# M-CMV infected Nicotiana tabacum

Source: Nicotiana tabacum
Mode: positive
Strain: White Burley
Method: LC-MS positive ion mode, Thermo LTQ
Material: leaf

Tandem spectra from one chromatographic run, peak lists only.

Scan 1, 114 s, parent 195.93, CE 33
# Product m/z,intensity
163.03,14
163.79,100
177.04,19
178.05,8
181.68,4

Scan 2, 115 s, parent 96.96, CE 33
# Product m/z,intensity
96.00,44
96.81,100

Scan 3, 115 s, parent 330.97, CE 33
# Product m/z,intensity
120.01,9
165.99,100

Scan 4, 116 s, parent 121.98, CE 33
# Product m/z,intensity
104.91,100
121.98,34

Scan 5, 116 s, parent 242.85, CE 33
# Product m/z,intensity
104.85,5
122.03,100

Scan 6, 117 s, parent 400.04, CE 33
# Product m/z,intensity
121.98,100
279.08,30

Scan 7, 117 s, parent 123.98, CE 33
# Product m/z,intensity
104.87,5
105.85,100

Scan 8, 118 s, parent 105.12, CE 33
# Product m/z,intensity
103.84,1
104.87,100

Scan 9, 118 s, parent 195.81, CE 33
# Product m/z,intensity
122.03,21
163.26,16
163.98,100
177.09,12
178.02,5
181.84,5

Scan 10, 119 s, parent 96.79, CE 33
# Product m/z,intensity
68.93,1
96.83,100

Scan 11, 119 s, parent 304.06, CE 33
# Product m/z,intensity
122.03,7
199.14,21
286.24,14
286.88,100

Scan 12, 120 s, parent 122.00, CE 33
# Product m/z,intensity
103.99,8
104.98,100
121.87,29

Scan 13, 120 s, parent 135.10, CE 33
# Product m/z,intensity
88.88,100
115.88,7
135.07,34

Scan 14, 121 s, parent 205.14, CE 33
# Product m/z,intensity
149.08,11
169.09,10
170.02,23
186.13,50
187.08,100
188.13,6

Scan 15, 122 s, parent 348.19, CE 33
# Product m/z,intensity
168.89,100
180.14,10
313.29,7
329.22,50
330.22,14
330.96,30

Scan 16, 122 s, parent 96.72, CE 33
# Product m/z,intensity
68.79,2
96.88,100

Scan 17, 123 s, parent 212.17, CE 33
# Product m/z,intensity
193.92,4
195.06,100

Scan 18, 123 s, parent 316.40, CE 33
# Product m/z,intensity
175.97,12
216.10,100
217.07,10
260.17,5

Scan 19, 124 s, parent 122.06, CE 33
# Product m/z,intensity
103.86,38
104.84,100
122.04,45

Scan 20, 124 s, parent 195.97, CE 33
# Product m/z,intensity
163.19,15
163.89,100
177.18,11
178.01,5
181.82,5

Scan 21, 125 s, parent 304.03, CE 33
# Product m/z,intensity
198.92,17
286.85,100

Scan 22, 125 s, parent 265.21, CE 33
# Product m/z,intensity
89.02,5
114.04,13
115.04,11
152.05,9
177.03,68
178.10,5
206.10,24
248.23,100
249.28,9

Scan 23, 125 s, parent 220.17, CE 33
# Product m/z,intensity
89.94,38
184.15,25
202.15,100

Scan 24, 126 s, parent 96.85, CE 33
# Product m/z,intensity
95.95,43
96.95,100

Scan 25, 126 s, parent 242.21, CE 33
# Product m/z,intensity
112.03,41
152.99,43
171.12,4
223.29,18
224.04,100
225.06,20

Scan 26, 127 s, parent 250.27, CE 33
# Product m/z,intensity
83.91,100

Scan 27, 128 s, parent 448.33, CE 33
# Product m/z,intensity
259.17,100
260.10,17
277.27,11
284.16,42
285.16,7
301.32,77
302.27,30
319.20,37
320.32,6
388.19,10
402.42,6
406.35,54
407.34,11
413.21,6
430.38,70
431.35,25
432.42,4

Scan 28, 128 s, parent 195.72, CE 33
# Product m/z,intensity
162.84,13
163.77,100
177.07,15
178.04,7
181.82,4

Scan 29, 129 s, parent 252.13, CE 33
# Product m/z,intensity
166.10,4
234.95,100

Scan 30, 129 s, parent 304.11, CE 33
# Product m/z,intensity
199.10,21
286.12,16
286.90,100

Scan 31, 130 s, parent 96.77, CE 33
# Product m/z,intensity
68.91,1
96.93,100

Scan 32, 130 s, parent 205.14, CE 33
# Product m/z,intensity
148.91,10
169.29,9
170.07,25
185.94,49
187.06,100
188.07,7

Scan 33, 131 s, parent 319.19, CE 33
# Product m/z,intensity
277.18,100
278.31,16
284.12,49
285.15,9
301.42,28
302.24,34
303.19,7

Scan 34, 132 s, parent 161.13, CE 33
# Product m/z,intensity
144.04,100

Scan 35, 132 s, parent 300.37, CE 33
# Product m/z,intensity
123.09,4
143.14,5
193.28,100
202.12,9
216.07,9
230.30,14
234.31,17
250.13,91
250.86,27
272.18,14
272.86,7
281.97,4
283.11,11

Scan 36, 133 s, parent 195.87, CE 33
# Product m/z,intensity
163.20,18
163.92,100
177.15,14
178.05,6
181.58,6

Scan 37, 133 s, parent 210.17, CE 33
# Product m/z,intensity
191.28,30
192.20,100
193.11,36

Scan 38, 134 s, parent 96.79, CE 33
# Product m/z,intensity
68.97,1
78.96,1
96.84,100

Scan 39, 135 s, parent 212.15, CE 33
# Product m/z,intensity
192.07,28
193.13,100
194.11,56
195.10,6

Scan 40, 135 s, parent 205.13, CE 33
# Product m/z,intensity
187.97,100

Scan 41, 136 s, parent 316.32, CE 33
# Product m/z,intensity
101.94,100
102.98,5
122.96,30
128.11,5
184.08,8

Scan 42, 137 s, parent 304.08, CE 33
# Product m/z,intensity
199.04,18
258.04,8
286.77,100

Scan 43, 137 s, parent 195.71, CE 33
# Product m/z,intensity
162.85,11
163.79,100
177.11,12
178.01,4

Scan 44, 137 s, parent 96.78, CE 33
# Product m/z,intensity
68.97,1
96.89,100

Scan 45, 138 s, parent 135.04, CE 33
# Product m/z,intensity
88.84,100
115.88,7
116.98,5
135.04,39

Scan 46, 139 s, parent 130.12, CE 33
# Product m/z,intensity
73.84,3
130.06,100

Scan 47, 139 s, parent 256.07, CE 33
# Product m/z,intensity
237.19,6
239.04,100

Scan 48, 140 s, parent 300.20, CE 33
# Product m/z,intensity
101.98,6
123.12,6
193.31,100
216.10,14
234.06,9

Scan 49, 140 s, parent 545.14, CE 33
# Product m/z,intensity
330.19,69
348.11,35
366.15,100
491.91,12
527.93,62

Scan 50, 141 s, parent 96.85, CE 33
# Product m/z,intensity
69.02,1
96.91,100

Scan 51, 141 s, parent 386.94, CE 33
# Product m/z,intensity
174.08,14
190.12,35
224.18,4
225.21,5
322.90,6
351.82,100
355.03,4
369.36,8
